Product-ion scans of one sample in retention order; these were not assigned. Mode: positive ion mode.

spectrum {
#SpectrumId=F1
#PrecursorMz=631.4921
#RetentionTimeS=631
[631.4909,100];
[319.2280,20];
[510.5432,16];
[313.2753,15];
[98.0752,14];
[576.4983,14];
[165.0861,13];
[195.0328,12];
[536.5771,12];
[629.5649,12];
[356.2807,11];
[125.0845,11];
[303.2091,11];
[629.4832,11]
}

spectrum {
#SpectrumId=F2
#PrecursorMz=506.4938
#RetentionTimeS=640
[492.5435,100];
[282.3157,82];
[254.2848,77];
[268.3025,63];
[185.1101,61];
[470.3722,56];
[219.2097,55];
[457.5576,52];
[127.1469,51];
[228.2448,51];
[413.2938,50];
[187.0325,50];
[109.0971,49];
[263.2054,49]
}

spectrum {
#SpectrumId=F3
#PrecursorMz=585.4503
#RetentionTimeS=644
[585.4431,100];
[282.3154,20];
[537.5651,18];
[124.0885,16];
[583.4986,16];
[213.2383,16];
[254.2881,15];
[270.2826,15];
[579.9059,15];
[191.1077,14];
[177.0089,14];
[303.1602,14];
[466.5347,14];
[546.4967,14]
}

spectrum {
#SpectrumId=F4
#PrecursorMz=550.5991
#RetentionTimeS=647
[270.2804,100];
[311.2980,41];
[282.3141,39];
[492.5481,32];
[310.3012,29];
[283.2603,27];
[254.2880,24];
[296.3256,23];
[548.6236,17];
[493.5438,17];
[413.3438,16];
[255.2814,16];
[226.2597,15];
[283.3203,15]
}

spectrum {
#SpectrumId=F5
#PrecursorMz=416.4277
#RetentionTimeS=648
[416.4253,100];
[218.1230,18];
[174.1885,16];
[95.0847,15];
[150.1034,14];
[144.9992,14];
[334.3468,13];
[282.3299,13];
[403.2865,13];
[123.1140,12];
[291.2400,12];
[327.2213,12];
[344.2140,12];
[177.1339,12]
}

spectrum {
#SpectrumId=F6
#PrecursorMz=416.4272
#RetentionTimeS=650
[416.4279,100];
[300.2849,8];
[406.1814,8];
[107.0907,7];
[313.1966,7];
[175.7844,6];
[371.2307,6];
[336.1116,6];
[234.2334,6];
[405.1565,6];
[402.3885,6];
[333.2824,5];
[283.2221,5];
[361.1717,5]
}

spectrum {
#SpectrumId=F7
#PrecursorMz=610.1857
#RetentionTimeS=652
[355.0723,100];
[299.0628,38];
[356.0726,35];
[239.0964,26];
[285.0105,22];
[357.0660,21];
[221.0827,20];
[281.0487,16];
[300.0641,11];
[286.0104,11];
[400.9872,11];
[373.0851,10];
[416.0385,10];
[267.0033,10]
}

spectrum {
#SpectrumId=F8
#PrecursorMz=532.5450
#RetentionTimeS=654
[532.5468,100];
[279.2321,56];
[530.4999,33];
[286.3179,32];
[352.2775,32];
[529.5449,31];
[529.5861,29];
[284.2947,28];
[494.5309,28];
[513.5276,27];
[358.2721,26];
[455.5369,26];
[256.2608,25];
[134.0883,24]
}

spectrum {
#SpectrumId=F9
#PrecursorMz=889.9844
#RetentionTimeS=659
[466.5358,100];
[467.5381,29];
[468.5427,15];
[468.5076,5];
[591.4979,5];
[560.5082,4];
[522.6023,4];
[887.8579,4];
[293.1463,4];
[473.4487,4];
[351.2551,3];
[429.1978,3];
[591.6081,3];
[707.8393,3]
}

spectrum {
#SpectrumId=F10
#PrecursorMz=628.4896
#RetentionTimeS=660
[560.5043,100];
[561.5071,40];
[562.5076,11];
[151.0887,8];
[124.0907,8];
[304.0961,7];
[144.0742,7];
[118.0911,7];
[233.2365,7];
[466.5488,7];
[197.2266,7];
[264.2629,6];
[561.6359,6];
[484.3882,6]
}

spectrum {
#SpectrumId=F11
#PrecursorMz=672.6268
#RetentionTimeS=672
[672.6335,100];
[560.4932,21];
[601.4807,21];
[111.0829,17];
[402.2210,14];
[124.0907,13];
[628.3796,13];
[198.8631,12];
[630.6359,12];
[551.4958,12];
[165.9277,11];
[611.4636,11];
[669.9647,11];
[459.2657,11]
}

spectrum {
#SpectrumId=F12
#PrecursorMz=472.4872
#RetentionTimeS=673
[472.4878,100];
[470.3829,99];
[469.5266,44];
[470.5198,29];
[259.2801,28];
[451.5127,27];
[470.5263,27];
[187.0494,17];
[260.2701,16];
[452.5175,16];
[113.1287,15];
[470.3072,15];
[368.6787,14];
[427.2229,13]
}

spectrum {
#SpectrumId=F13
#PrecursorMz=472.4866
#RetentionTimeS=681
[472.4882,100];
[469.5191,43];
[102.0356,39];
[470.5133,28];
[470.3752,25];
[105.0670,17];
[335.2874,16];
[241.2974,15];
[165.0935,15];
[240.0331,14];
[240.2617,14];
[425.3336,14];
[150.9442,13];
[173.0811,13]
}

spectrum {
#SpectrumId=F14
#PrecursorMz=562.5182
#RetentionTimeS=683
[562.5184,100];
[124.0840,33];
[560.5756,30];
[560.5026,30];
[268.3130,28];
[394.4136,24];
[122.0970,24];
[462.5429,23];
[522.5585,21];
[209.1168,21];
[149.0263,20];
[209.1887,20];
[261.2490,20];
[308.3013,20]
}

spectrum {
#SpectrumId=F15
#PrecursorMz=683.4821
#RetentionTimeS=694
[615.4976,100];
[429.0901,68];
[359.0296,53];
[355.0681,53];
[616.4962,43];
[264.2677,40];
[239.0929,34];
[617.5206,26];
[430.0905,26];
[607.3950,24];
[225.0430,23];
[360.0304,23];
[431.0844,23];
[120.9879,21]
}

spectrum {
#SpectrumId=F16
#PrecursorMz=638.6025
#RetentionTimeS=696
[264.2696,100];
[339.2892,50];
[265.2678,29];
[482.5276,28];
[282.2825,23];
[601.5180,21];
[340.2923,20];
[252.2684,20];
[283.2813,18];
[341.3008,14];
[93.0714,13];
[147.1222,13];
[277.1423,12];
[283.2635,12]
}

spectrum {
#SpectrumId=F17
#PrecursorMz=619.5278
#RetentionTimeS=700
[619.5264,100];
[338.3000,22];
[264.2693,17];
[617.5332,16];
[177.1125,14];
[207.2183,13];
[380.3086,13];
[269.3038,12];
[510.5594,12];
[265.3162,12];
[124.0885,11];
[309.2906,11];
[438.9666,11];
[149.1015,11]
}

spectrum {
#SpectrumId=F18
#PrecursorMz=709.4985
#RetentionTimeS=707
[641.5091,100];
[642.5195,44];
[494.5599,27];
[287.3241,17];
[353.4121,16];
[229.0926,16];
[124.0838,15];
[286.3310,15];
[282.3189,15];
[304.1129,14];
[356.3253,14];
[510.6549,14];
[641.5705,14];
[510.5754,14]
}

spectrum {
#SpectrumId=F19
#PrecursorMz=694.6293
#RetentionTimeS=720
[694.6292,100];
[494.5678,32];
[489.4983,22];
[538.5861,22];
[510.5568,18];
[452.4708,16];
[368.1787,14];
[216.9675,14];
[109.1018,14];
[449.0903,12];
[512.5757,12];
[519.6701,12];
[242.1417,12];
[405.3243,12]
}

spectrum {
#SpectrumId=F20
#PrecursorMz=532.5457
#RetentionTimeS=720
[532.5467,100];
[529.5599,19];
[263.1802,12];
[258.2855,12];
[214.2414,12];
[370.2221,12];
[125.0963,11];
[494.5158,11];
[270.3127,11];
[394.3899,11];
[514.5037,10];
[518.5741,10];
[245.7805,10];
[420.1892,10]
}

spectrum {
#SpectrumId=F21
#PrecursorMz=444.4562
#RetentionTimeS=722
[444.4557,100];
[442.3997,34];
[130.0912,11];
[109.0972,10];
[369.1818,10];
[388.0984,9];
[277.1757,9];
[412.9427,9];
[195.0992,8];
[167.0969,8];
[331.3394,7];
[284.1354,7];
[132.1008,7];
[379.2020,7]
}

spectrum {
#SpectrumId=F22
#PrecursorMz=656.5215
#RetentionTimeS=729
[588.5352,100];
[589.5305,55];
[177.1152,16];
[469.5504,16];
[323.2560,16];
[495.4445,15];
[164.0128,14];
[382.3990,13];
[462.2779,13];
[494.4893,13];
[578.6586,13];
[309.2759,12];
[369.4041,12];
[179.0436,12]
}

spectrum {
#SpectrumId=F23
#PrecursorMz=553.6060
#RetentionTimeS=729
[254.2848,100];
[282.3147,89];
[296.3316,74];
[492.5447,67];
[494.5641,65];
[297.2181,60];
[510.5529,49];
[256.2666,49];
[284.2918,44];
[240.2668,43];
[550.6294,41];
[493.5522,39];
[268.2947,37];
[536.5217,36]
}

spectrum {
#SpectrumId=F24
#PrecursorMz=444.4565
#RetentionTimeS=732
[444.4589,100];
[122.8825,14];
[207.0268,12];
[125.0892,12];
[170.1951,11];
[396.2242,11];
[110.0693,10];
[209.0826,10];
[341.1744,10];
[197.1906,10];
[317.1386,10];
[255.1234,9];
[134.0411,9];
[203.0704,9]
}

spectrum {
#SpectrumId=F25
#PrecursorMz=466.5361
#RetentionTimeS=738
[164.9212,100];
[224.2267,99];
[253.1199,96];
[111.1162,90];
[254.2836,90];
[142.1573,87];
[230.2494,87];
[125.1056,86];
[149.1352,84];
[329.2514,83];
[284.2916,80];
[351.2630,80];
[182.1902,77];
[464.2993,76]
}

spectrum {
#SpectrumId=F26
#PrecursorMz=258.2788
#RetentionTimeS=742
[175.0619,100];
[189.0818,33];
[241.1479,28];
[212.1191,25];
[227.1228,25];
[186.0523,24];
[118.9043,24];
[142.0622,24];
[159.1032,24];
[130.0706,23];
[123.0848,22];
[132.0389,22];
[174.1037,22];
[201.0802,22]
}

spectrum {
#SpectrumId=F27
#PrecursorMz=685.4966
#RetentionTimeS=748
[617.5117,100];
[618.5090,43];
[683.5099,13];
[124.0892,10];
[349.2448,10];
[334.2325,10];
[285.1780,10];
[148.0833,9];
[183.1140,9];
[327.2230,9];
[425.3661,8];
[619.5073,8];
[161.1129,8];
[508.5451,8]
}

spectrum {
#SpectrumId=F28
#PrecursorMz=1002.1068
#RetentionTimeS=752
[494.5685,100];
[495.5688,47];
[496.5609,14];
[421.9479,2];
[497.5661,2]
}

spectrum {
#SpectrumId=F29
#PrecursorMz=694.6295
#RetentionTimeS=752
[694.6271,100];
[189.1160,21];
[264.2695,19];
[494.5696,18];
[538.6047,16];
[495.5692,14];
[181.1272,13];
[151.8057,13];
[242.2783,13];
[132.1013,12];
[308.1029,12];
[496.5255,12];
[407.3966,12];
[148.0937,12]
}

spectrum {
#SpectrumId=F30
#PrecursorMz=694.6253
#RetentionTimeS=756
[694.6239,100];
[191.0772,17];
[221.1354,15];
[368.3908,13];
[190.1386,13];
[691.4628,13];
[264.2662,12];
[538.6014,12];
[486.3964,12];
[691.5569,12];
[111.1181,12];
[467.5048,12];
[166.1318,11];
[186.1443,11]
}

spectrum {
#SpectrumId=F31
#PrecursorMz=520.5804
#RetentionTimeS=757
[520.5789,100];
[264.2612,29];
[464.5164,23];
[282.3146,22];
[255.2862,14];
[163.0107,13];
[166.1037,13];
[262.9857,12];
[518.5547,12];
[164.0809,12];
[267.2807,12];
[325.3309,12];
[282.2838,12];
[294.2142,11]
}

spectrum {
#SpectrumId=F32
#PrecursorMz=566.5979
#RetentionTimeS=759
[282.3164,100];
[508.5440,39];
[284.2962,34];
[264.2737,31];
[283.3216,23];
[564.6036,22];
[282.2747,22];
[548.5204,20];
[311.3021,17];
[269.3093,15];
[478.5550,15];
[521.5804,15];
[130.9266,15];
[268.3008,15]
}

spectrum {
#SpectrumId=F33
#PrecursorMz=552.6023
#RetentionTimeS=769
[508.5430,100];
[509.5480,64];
[254.2849,61];
[550.6230,45];
[282.3144,41];
[283.3178,35];
[510.5509,28];
[268.3030,25];
[255.2925,21];
[534.5467,20];
[511.5523,19];
[296.3332,17];
[492.5547,17];
[493.5427,17]
}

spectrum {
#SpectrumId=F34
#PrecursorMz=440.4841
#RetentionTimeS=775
[440.4827,100];
[422.4715,41];
[254.2784,21];
[268.2954,19];
[438.4670,18];
[226.2531,16];
[186.2181,15];
[212.2348,15];
[227.2581,15];
[138.9875,14];
[240.2714,14];
[275.2927,13];
[142.0767,13];
[202.2153,13]
}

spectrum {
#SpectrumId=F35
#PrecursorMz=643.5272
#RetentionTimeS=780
[643.5269,100];
[510.5576,18];
[123.0415,14];
[264.2637,13];
[342.3301,13];
[220.9567,12];
[316.3326,11];
[303.2518,11];
[134.0713,11];
[179.0362,11];
[641.5721,11];
[285.0859,11];
[95.0849,11];
[152.0877,10]
}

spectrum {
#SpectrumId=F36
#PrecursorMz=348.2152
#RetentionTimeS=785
[230.1402,100];
[148.0865,29];
[231.1370,15];
[189.1073,14];
[248.1521,12];
[165.1158,9];
[191.0970,8];
[346.1296,7];
[147.0791,7];
[140.9089,7];
[280.1291,7];
[268.2248,7];
[289.1872,7];
[290.1514,7]
}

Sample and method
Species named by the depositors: Pseudomonas aeruginosa group
MS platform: maXis
Material: sputum culture in artificial CF medium
Health: cystic fibrosis
Setting: pH 7.5
Title: WinCF pH Experiments
Keywords: cystic fibrosis
